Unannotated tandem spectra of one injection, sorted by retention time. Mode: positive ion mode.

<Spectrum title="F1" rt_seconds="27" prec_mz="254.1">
<mz_values>254.1 196.1 195.1 195.0 194.1 167.1 150.9 135.0 125.0 116.9 98.9 98.0 70.0</mz_values>
<intensity_values>87 92 999 31 51 287 39 45 214 70 113 91 35</intensity_values>
</Spectrum>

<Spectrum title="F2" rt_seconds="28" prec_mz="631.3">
<mz_values>631.3 567.3 444.2 374.1 369.2 351.2 286.1 264.1 263.1 240.1 209.1 199.1 166.0 129.1 70.0</mz_values>
<intensity_values>421 56 55 104 82 57 40 178 999 60 79 242 252 42 31</intensity_values>
</Spectrum>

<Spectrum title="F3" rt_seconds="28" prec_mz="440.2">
<mz_values>440.2 423.2 312.1 300.0 282.0 268.1 266.1 256.1 255.1 240.0 222.0 212.1 189.1 185.1 182.1 175.1 169.0 167.1 166.1 158.1 156.0 155.1 129.1 127.0 120.0 112.0 110.0 70.0</mz_values>
<intensity_values>999 66 80 105 116 73 71 94 404 196 96 103 62 84 81 154 80 64 84 205 111 98 64 101 138 82 78 200</intensity_values>
</Spectrum>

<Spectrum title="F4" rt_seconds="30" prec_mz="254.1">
<mz_values>254.1 213.0 210.9 197.1 196.1 195.1 195.0 194.1 177.0 174.0 169.1 168.1 167.1 166.9 153.0 150.9 148.9 142.9 135.0 132.9 125.0 120.0 116.9 110.0 98.9 98.0 84.0 70.0</mz_values>
<intensity_values>120 65 82 177 116 999 155 61 100 60 73 37 359 36 67 201 86 50 170 162 218 42 291 55 563 128 58 84</intensity_values>
</Spectrum>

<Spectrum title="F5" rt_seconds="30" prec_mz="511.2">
<mz_values>511.2 455.2 454.2 358.2 357.2 325.1 297.1 269.1 268.1 250.1 244.1 228.1 222.1 212.1 187.1 171.0 167.1 166.1 156.1 155.0 143.0 139.1 129.1 128.1 127.0 120.0 86.0 70.0</mz_values>
<intensity_values>341 75 281 80 420 202 33 43 152 92 120 45 49 31 470 85 31 40 68 936 33 31 53 109 999 31 53 194</intensity_values>
</Spectrum>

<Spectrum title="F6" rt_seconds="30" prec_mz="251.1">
<mz_values>211.9 210.9 195.1 194.1 192.9 188.9 178.1 177.9 167.1 166.9 150.9 148.9 136.0 135.0 132.9 129.1 125.0 120.0 116.9 110.0 98.9 98.0 95.0 90.9 86.0 84.0 84.0 70.0</mz_values>
<intensity_values>79 381 999 89 237 82 150 59 411 145 362 118 94 86 278 99 236 103 165 734 187 117 73 64 111 126 60 165</intensity_values>
</Spectrum>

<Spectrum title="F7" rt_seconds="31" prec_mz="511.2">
<mz_values>511.2 455.2 454.2 422.2 358.2 357.2 325.1 297.1 268.1 250.1 245.1 244.1 228.1 211.1 188.1 187.1 171.0 167.0 156.1 155.0 143.0 129.1 128.1 127.0 70.0</mz_values>
<intensity_values>310 71 281 37 92 410 184 43 163 86 33 117 31 34 52 506 70 38 125 807 39 94 94 999 192</intensity_values>
</Spectrum>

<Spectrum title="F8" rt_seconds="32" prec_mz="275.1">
<mz_values>258.1 248.6 212.9 210.0 195.0 194.9 191.9 187.1 177.0 174.0 168.9 155.9 150.9 147.0 136.0 135.0 132.9 130.0 129.1 119.0 116.9 110.0 98.9 91.0 86.0 84.0 84.0 70.0</mz_values>
<intensity_values>236 141 151 204 288 125 178 669 269 149 147 145 539 123 999 155 355 119 592 377 296 173 365 288 297 248 168 526</intensity_values>
</Spectrum>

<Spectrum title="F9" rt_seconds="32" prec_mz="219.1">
<mz_values>215.0 206.0 197.0 179.0 164.0 161.0 159.0 153.0 145.9 143.0 141.0 135.0 117.5 116.9 110.0 98.9 95.0 86.0 84.0</mz_values>
<intensity_values>32 31 48 51 37 305 52 176 152 59 44 269 40 639 230 999 31 50 73</intensity_values>
</Spectrum>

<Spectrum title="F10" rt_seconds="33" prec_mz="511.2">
<mz_values>511.2 493.2 454.2 358.2 357.2 326.1 325.1 297.1 268.1 250.1 244.1 242.1 228.1 211.1 188.1 187.1 171.0 156.0 155.0 143.0 139.1 129.1 128.1 127.0 126.0 120.0 86.0 70.0</mz_values>
<intensity_values>333 47 203 59 377 47 118 34 226 59 106 51 36 79 67 460 115 106 936 96 50 81 96 999 33 34 53 188</intensity_values>
</Spectrum>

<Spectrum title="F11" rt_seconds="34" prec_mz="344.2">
<mz_values>246.2 240.0 229.1 228.1 227.1 222.0 209.1 202.1 201.1 197.9 181.1 173.1 168.9 164.0 163.0 156.1 143.1 129.1 117.0 116.0 110.0 105.0 102.0 86.0 84.0 84.0 72.0 70.0</mz_values>
<intensity_values>65 75 229 89 746 63 53 101 763 65 101 137 67 58 117 84 53 268 94 999 55 87 412 86 160 260 481 56</intensity_values>
</Spectrum>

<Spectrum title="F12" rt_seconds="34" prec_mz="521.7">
<mz_values>520.2 443.2 387.2 386.2 355.7 341.2 337.6 337.1 307.1 275.1 274.6 265.6 242.1 216.1 185.1 174.5 171.1 171.0 163.0 147.0 145.1 145.0 143.1 127.0 97.0 91.0 86.0 85.0</mz_values>
<intensity_values>80 80 85 426 199 116 88 95 113 210 619 158 263 220 110 77 158 183 110 86 323 122 999 187 74 82 123 131</intensity_values>
</Spectrum>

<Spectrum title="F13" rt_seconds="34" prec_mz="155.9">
<mz_values>150.9 142.9 132.9 117.5 116.9 108.9 104.0 100.9 98.9 95.0 90.9 79.0 72.9 63.9</mz_values>
<intensity_values>134 43 145 49 76 63 49 39 101 94 263 999 209 64</intensity_values>
</Spectrum>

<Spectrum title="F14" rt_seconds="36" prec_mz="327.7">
<mz_values>311.1 310.1 298.1 292.1 264.1 252.0 248.9 246.1 227.1 210.9 209.1 209.0 192.9 191.9 188.9 186.9 173.1 155.0 150.9 132.0 129.1 127.0 120.0 111.0 110.0 86.0 84.0 70.0</mz_values>
<intensity_values>97 175 84 200 281 367 91 89 399 484 87 113 303 119 195 161 180 181 107 97 168 247 125 107 999 129 444 110</intensity_values>
</Spectrum>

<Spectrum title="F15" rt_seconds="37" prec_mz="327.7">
<mz_values>310.1 298.1 292.1 264.1 252.0 248.9 246.9 228.1 227.1 213.1 210.9 192.9 188.9 186.9 183.1 170.9 156.0 155.0 150.9 141.1 132.9 132.0 129.1 127.0 120.0 110.0 86.0 84.0</mz_values>
<intensity_values>93 108 187 174 429 135 89 94 289 73 439 239 238 206 92 86 90 180 96 93 138 110 218 117 86 999 121 580</intensity_values>
</Spectrum>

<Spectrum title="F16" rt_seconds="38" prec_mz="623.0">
<mz_values>623.0 559.0 558.0 541.0 540.0 479.0 478.0 476.0 458.0 456.0 416.0 414.0 394.0 351.9 331.9 291.9 289.9</mz_values>
<intensity_values>999 36 281 80 783 46 288 176 40 153 112 111 180 51 97 46 44</intensity_values>
</Spectrum>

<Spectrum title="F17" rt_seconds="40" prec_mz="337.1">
<mz_values>337.1 293.0 275.0 258.0 256.9 218.0 217.0 216.0 200.9 199.9 199.0 197.9 197.0 179.9 177.0 155.9 153.0 137.9 136.0 135.0 129.1 120.0 119.9 116.9 101.9 98.9 84.0 70.0</mz_values>
<intensity_values>87 79 34 103 36 42 56 861 35 53 35 999 42 487 35 56 35 129 35 43 36 45 230 96 534 66 63 47</intensity_values>
</Spectrum>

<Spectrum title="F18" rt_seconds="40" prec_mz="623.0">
<mz_values>623.0 558.0 541.0 540.0 479.0 478.0 476.0 458.0 456.0 416.0 414.0 394.0 374.0 353.9 351.9 331.9 289.9 259.1 241.1 197.1 148.0</mz_values>
<intensity_values>999 284 84 773 44 294 158 41 160 122 115 143 46 51 59 87 51 55 48 43 45</intensity_values>
</Spectrum>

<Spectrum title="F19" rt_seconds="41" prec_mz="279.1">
<mz_values>237.0 213.0 195.0 195.0 177.0 177.0 171.0 159.0 153.0 149.0 143.0 137.0 136.0 135.0 119.0 116.9 116.0 98.9 91.0 86.0 86.0 84.0 70.0</mz_values>
<intensity_values>61 51 76 93 78 93 33 89 107 34 34 58 999 325 129 601 163 946 149 51 84 72 65</intensity_values>
</Spectrum>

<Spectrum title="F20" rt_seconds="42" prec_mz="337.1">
<mz_values>337.1 293.0 287.1 286.1 258.1 241.1 227.1 218.0 216.0 199.1 197.9 195.0 179.9 157.1 148.0 137.9 130.0 129.1 119.9 116.9 112.0 102.0 101.9 98.9 86.0 84.0 84.0 70.0</mz_values>
<intensity_values>105 70 85 311 339 184 85 97 887 90 999 99 454 97 129 89 179 71 316 103 170 173 512 104 73 85 179 98</intensity_values>
</Spectrum>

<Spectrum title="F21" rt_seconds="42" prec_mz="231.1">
<mz_values>215.0 210.9 197.0 192.9 190.9 170.9 168.9 168.9 167.0 150.9 148.9 142.9 132.9 130.9 129.1 118.0 116.9 108.9 100.9 98.9 87.1 86.0 84.0 74.9 72.0 70.0 69.0</mz_values>
<intensity_values>50 136 43 82 58 41 49 65 121 341 342 47 305 41 58 62 41 41 51 47 43 999 106 190 45 80 86</intensity_values>
</Spectrum>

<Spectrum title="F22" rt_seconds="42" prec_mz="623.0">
<mz_values>623.0 559.0 558.0 541.0 540.0 478.0 476.0 458.0 456.0 416.0 414.0 394.0 351.9 331.9</mz_values>
<intensity_values>999 40 288 88 769 298 150 43 139 94 75 124 47 67</intensity_values>
</Spectrum>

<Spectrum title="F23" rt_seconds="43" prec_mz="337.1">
<mz_values>293.0 286.1 258.1 241.1 218.0 217.0 216.0 200.9 199.9 199.1 199.0 197.9 195.0 179.9 157.1 155.9 148.0 137.9 130.0 119.9 116.9 112.0 102.0 101.9 86.0 84.0 84.0 70.0</mz_values>
<intensity_values>61 248 298 171 70 68 999 97 77 100 69 953 137 427 78 104 106 101 171 205 87 163 97 463 88 84 132 61</intensity_values>
</Spectrum>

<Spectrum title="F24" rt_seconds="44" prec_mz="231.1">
<mz_values>229.1 210.9 209.0 195.9 192.9 183.1 168.9 167.9 166.9 165.9 150.9 150.9 149.9 148.9 146.9 142.9 133.9 132.9 129.1 116.9 108.9 90.9 87.1 86.0 71.0 70.9 70.0 69.0</mz_values>
<intensity_values>66 64 48 63 52 38 62 34 122 35 339 52 57 284 37 65 39 345 46 44 47 50 58 913 48 34 999 72</intensity_values>
</Spectrum>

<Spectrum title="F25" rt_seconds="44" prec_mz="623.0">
<mz_values>623.0 559.0 558.0 541.0 540.0 478.0 476.0 458.0 456.0 416.0 414.0 394.0 351.9 331.9</mz_values>
<intensity_values>999 38 276 89 760 323 185 39 147 125 99 138 48 66</intensity_values>
</Spectrum>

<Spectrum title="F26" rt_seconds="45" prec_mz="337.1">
<mz_values>337.1 293.0 286.1 276.0 275.0 258.1 258.0 241.1 218.0 216.0 199.9 197.9 195.0 181.0 179.9 177.0 155.9 137.9 130.0 120.0 119.9 116.9 112.0 102.0 101.9 98.9 86.0 84.0</mz_values>
<intensity_values>67 93 125 55 59 198 70 103 65 999 61 942 81 52 437 55 50 115 69 97 173 80 68 44 366 94 54 127</intensity_values>
</Spectrum>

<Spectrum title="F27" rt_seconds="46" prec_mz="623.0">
<mz_values>623.0 558.0 541.0 540.0 479.0 478.0 476.0 458.0 456.0 416.0 414.0 396.0 394.0 374.0 353.9 351.9 331.9 289.9</mz_values>
<intensity_values>999 332 111 877 49 343 198 44 154 123 110 39 177 40 41 67 90 53</intensity_values>
</Spectrum>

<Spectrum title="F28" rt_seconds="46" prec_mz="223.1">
<mz_values>166.1 163.0 161.0 145.9 145.0 139.0 131.0 121.0 120.0 103.0</mz_values>
<intensity_values>54 48 172 110 47 52 45 61 999 103</intensity_values>
</Spectrum>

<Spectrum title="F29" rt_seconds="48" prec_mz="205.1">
<mz_values>188.0 170.0 160.0 159.1 155.0 147.0 146.0 145.0 144.0 143.0 142.0 132.0 130.0 119.0 118.0 117.0 116.0 115.0 91.0</mz_values>
<intensity_values>128 172 35 165 37 73 932 35 448 515 248 322 197 69 999 136 32 186 85</intensity_values>
</Spectrum>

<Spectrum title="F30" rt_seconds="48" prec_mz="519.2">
<mz_values>372.2 354.2 326.2 277.1 260.1 259.1 244.1 243.1 242.1 241.1 225.1 216.1 215.1 213.1 205.1 198.1 197.1 195.0 189.0 188.0 170.1 155.0 148.0 146.0 130.0 102.0 86.0 84.0</mz_values>
<intensity_values>50 59 45 126 90 754 53 253 91 475 116 142 999 48 185 101 529 66 121 575 107 42 290 65 175 229 198 175</intensity_values>
</Spectrum>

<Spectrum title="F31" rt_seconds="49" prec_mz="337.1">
<mz_values>337.1 293.0 287.1 286.1 275.0 258.0 218.0 217.0 216.0 200.9 199.9 199.0 197.9 197.0 195.0 182.9 179.9 177.0 155.9 153.0 137.9 135.0 119.9 116.9 102.0 101.9 98.9 84.0</mz_values>
<intensity_values>84 122 51 77 46 57 53 71 999 49 82 46 782 52 70 51 549 67 127 44 136 51 180 107 62 377 139 50</intensity_values>
</Spectrum>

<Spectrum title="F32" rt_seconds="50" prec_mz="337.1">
<mz_values>337.1 293.0 286.1 276.0 275.0 258.1 258.0 256.9 218.0 217.0 216.0 201.0 200.9 199.9 198.9 197.9 197.0 195.0 179.9 155.9 137.9 135.0 119.9 116.9 110.0 101.9 98.9 70.0</mz_values>
<intensity_values>57 84 48 42 50 65 57 45 73 55 923 39 44 57 71 999 62 55 408 141 79 103 193 79 41 522 110 48</intensity_values>
</Spectrum>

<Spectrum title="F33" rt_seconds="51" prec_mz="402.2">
<mz_values>374.2 373.2 356.1 355.1 332.1 327.2 314.1 258.1 245.1 241.1 240.1 235.1 230.1 217.1 213.1 199.0 185.1 181.1 163.0 157.1 148.0 136.0 130.0 129.1 102.0 84.0 84.0 70.0</mz_values>
<intensity_values>130 787 138 247 380 200 185 405 372 167 247 474 207 174 207 132 199 175 143 145 999 141 437 389 228 847 231 589</intensity_values>
</Spectrum>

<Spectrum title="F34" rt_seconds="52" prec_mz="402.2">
<mz_values>373.2 356.1 355.1 332.1 327.2 258.1 245.1 241.1 240.1 235.1 230.1 222.6 218.1 217.1 214.1 185.1 181.1 167.1 163.0 149.0 148.0 130.0 129.1 127.0 102.0 101.1 84.0 70.0</mz_values>
<intensity_values>519 129 140 157 193 116 166 108 361 524 121 109 112 209 109 125 194 167 224 116 999 467 471 140 193 150 602 320</intensity_values>
</Spectrum>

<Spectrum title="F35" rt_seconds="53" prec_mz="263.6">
<mz_values>251.1 228.1 227.1 209.1 201.0 186.0 181.1 181.0 166.0 143.1 141.0 138.0 111.0 110.0 102.0 86.0 84.0</mz_values>
<intensity_values>48 37 343 129 85 37 49 37 68 105 36 36 65 999 72 96 350</intensity_values>
</Spectrum>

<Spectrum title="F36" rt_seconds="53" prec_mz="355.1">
<mz_values>164.0 163.0 145.0 135.0 117.0</mz_values>
<intensity_values>96 999 129 188 33</intensity_values>
</Spectrum>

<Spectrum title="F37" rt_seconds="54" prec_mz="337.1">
<mz_values>337.1 293.0 286.1 276.0 275.0 258.0 218.0 217.0 216.0 199.9 197.9 197.0 195.0 182.9 180.9 179.9 179.0 177.1 166.1 155.9 137.9 135.0 129.1 120.0 119.9 116.9 101.9 98.9</mz_values>
<intensity_values>60 79 52 72 46 90 67 53 999 85 966 41 70 58 48 539 41 41 97 90 129 58 56 112 264 128 538 146</intensity_values>
</Spectrum>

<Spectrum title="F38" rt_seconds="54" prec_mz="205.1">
<mz_values>188.0 181.0 170.0 163.0 161.0 159.1 155.0 147.0 146.0 145.9 145.1 145.0 144.0 143.0 142.0 141.0 139.0 132.0 130.0 127.0 121.0 120.9 119.0 119.0 118.0 117.0 115.0 91.0</mz_values>
<intensity_values>167 109 157 53 130 97 46 60 999 72 56 45 437 533 226 45 52 464 131 46 48 39 51 46 774 138 118 60</intensity_values>
</Spectrum>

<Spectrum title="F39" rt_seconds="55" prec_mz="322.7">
<mz_values>304.1 300.1 287.1 269.1 246.9 237.6 227.1 208.1 187.0 186.9 184.9 175.1 171.0 168.9 159.0 158.1 143.1 143.0 141.0 130.1 116.0 115.0 112.0 110.0 86.0 86.0 70.0 68.0</mz_values>
<intensity_values>107 92 64 93 125 408 110 59 104 254 72 669 389 192 239 333 999 235 101 65 140 118 59 68 548 702 91 88</intensity_values>
</Spectrum>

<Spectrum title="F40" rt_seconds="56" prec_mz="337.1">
<mz_values>337.1 293.0 276.0 275.0 258.0 241.1 218.0 217.0 216.0 200.9 199.0 197.9 197.0 195.0 182.9 181.9 179.9 177.0 155.9 137.9 135.0 120.0 119.9 116.9 113.0 101.9 101.0 98.9</mz_values>
<intensity_values>113 111 51 46 79 46 55 65 999 43 55 910 36 45 77 49 502 43 136 154 79 42 217 39 35 493 32 131</intensity_values>
</Spectrum>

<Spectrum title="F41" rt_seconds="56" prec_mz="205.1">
<mz_values>188.0 181.0 170.0 163.0 161.0 159.1 147.0 146.0 145.9 145.0 144.0 143.0 142.0 141.0 139.0 133.0 132.0 130.0 128.0 119.0 119.0 118.0 117.0 116.0 115.0 102.9 91.0 84.0</mz_values>
<intensity_values>87 62 209 100 107 87 73 988 74 46 510 558 202 32 65 35 248 173 34 67 41 999 163 49 200 56 78 38</intensity_values>
</Spectrum>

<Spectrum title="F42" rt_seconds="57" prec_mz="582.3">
<mz_values>582.3 465.2 368.2 351.2 343.2 241.1 240.1 240.1 216.1 215.1 212.1 195.1 130.1 129.1 129.0 84.0</mz_values>
<intensity_values>456 76 73 92 128 41 220 56 46 510 34 32 80 999 58 97</intensity_values>
</Spectrum>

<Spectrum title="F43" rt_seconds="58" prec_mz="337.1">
<mz_values>337.1 293.0 286.1 276.0 275.0 258.1 258.0 218.0 217.0 216.0 200.9 199.9 199.0 197.9 197.0 195.0 182.9 179.9 167.1 155.9 137.9 120.0 119.9 110.0 101.9 98.9 86.0 70.0</mz_values>
<intensity_values>79 148 54 39 44 48 44 73 37 999 44 54 70 955 59 43 50 472 38 105 95 47 208 55 400 122 43 36</intensity_values>
</Spectrum>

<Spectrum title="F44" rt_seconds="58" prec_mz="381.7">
<mz_values>343.2 240.1 240.1 239.1 222.1 216.1 215.1 181.1 147.0 146.1 137.0 136.0 129.1 129.0 128.0 119.0 84.0 84.0 70.0</mz_values>
<intensity_values>65 194 58 128 39 36 237 150 136 113 98 999 333 41 50 68 51 100 55</intensity_values>
</Spectrum>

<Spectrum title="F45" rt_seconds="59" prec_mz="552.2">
<mz_values>366.2 204.1 203.1 187.0 159.0 137.0 136.0</mz_values>
<intensity_values>61 118 999 95 137 65 862</intensity_values>
</Spectrum>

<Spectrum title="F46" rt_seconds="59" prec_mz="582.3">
<mz_values>582.3 465.2 368.2 351.2 343.2 325.2 254.1 240.1 240.1 216.1 215.1 212.1 130.1 129.1 129.0 84.0 70.0</mz_values>
<intensity_values>533 84 94 82 127 33 31 208 55 58 459 30 67 999 49 102 43</intensity_values>
</Spectrum>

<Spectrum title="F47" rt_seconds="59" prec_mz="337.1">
<mz_values>337.1 293.0 277.0 276.0 275.0 258.1 258.0 253.0 241.1 218.0 217.0 216.0 213.0 200.9 199.9 197.9 197.0 179.9 177.0 155.9 137.9 135.0 120.0 119.9 110.0 101.9 98.9 84.0</mz_values>
<intensity_values>72 82 34 109 67 33 69 36 38 34 54 999 37 52 62 933 39 552 36 60 178 34 93 165 52 536 153 47</intensity_values>
</Spectrum>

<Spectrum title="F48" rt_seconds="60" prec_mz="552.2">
<mz_values>366.2 350.1 321.0 221.0 204.1 203.1 187.0 185.1 159.0 137.0 136.0 70.0</mz_values>
<intensity_values>37 33 33 31 79 999 70 34 153 57 756 56</intensity_values>
</Spectrum>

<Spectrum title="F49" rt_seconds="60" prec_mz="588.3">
<mz_values>402.2 385.2 384.2 375.2 374.2 357.2 356.2 304.1 303.1 287.1 286.2 286.1 285.1 275.1 268.1 259.1 258.1 257.1 251.0 240.1 202.1 198.1 188.1 187.1 174.1 173.1 157.0 155.1</mz_values>
<intensity_values>104 71 242 37 36 45 93 87 528 32 41 156 999 96 111 106 35 112 40 42 516 53 61 679 54 38 33 45</intensity_values>
</Spectrum>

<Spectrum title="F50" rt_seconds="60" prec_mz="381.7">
<mz_values>351.2 259.0 259.0 249.1 243.1 240.1 239.1 239.1 225.1 219.1 215.1 181.1 175.1 147.0 143.0 137.0 136.0 129.1 120.0 119.0 102.0 101.0 91.0 86.0 84.0 84.0</mz_values>
<intensity_values>47 59 61 70 50 183 182 79 52 67 275 193 60 152 52 59 999 338 53 55 53 61 94 56 60 48</intensity_values>
</Spectrum>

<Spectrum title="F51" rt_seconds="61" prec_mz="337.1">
<mz_values>337.1 293.0 276.0 275.0 258.1 258.0 218.0 216.0 201.0 200.9 199.9 199.0 197.9 195.0 179.9 179.0 155.9 137.9 135.0 120.0 119.9 116.9 110.0 101.9 98.9 86.0 84.0 84.0</mz_values>
<intensity_values>68 88 80 60 44 63 48 999 40 60 54 49 943 70 421 39 120 142 66 73 150 41 42 534 103 35 34 42</intensity_values>
</Spectrum>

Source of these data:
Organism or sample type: Akkermansia muciniphila
Acquired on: impact HD
Setting: anaerobic
Treatment: coffee extract
Strain: ATCC BAA-835
Extract: 50% methanol-water
Time: 48 h
Medium: diluted BHI
Title: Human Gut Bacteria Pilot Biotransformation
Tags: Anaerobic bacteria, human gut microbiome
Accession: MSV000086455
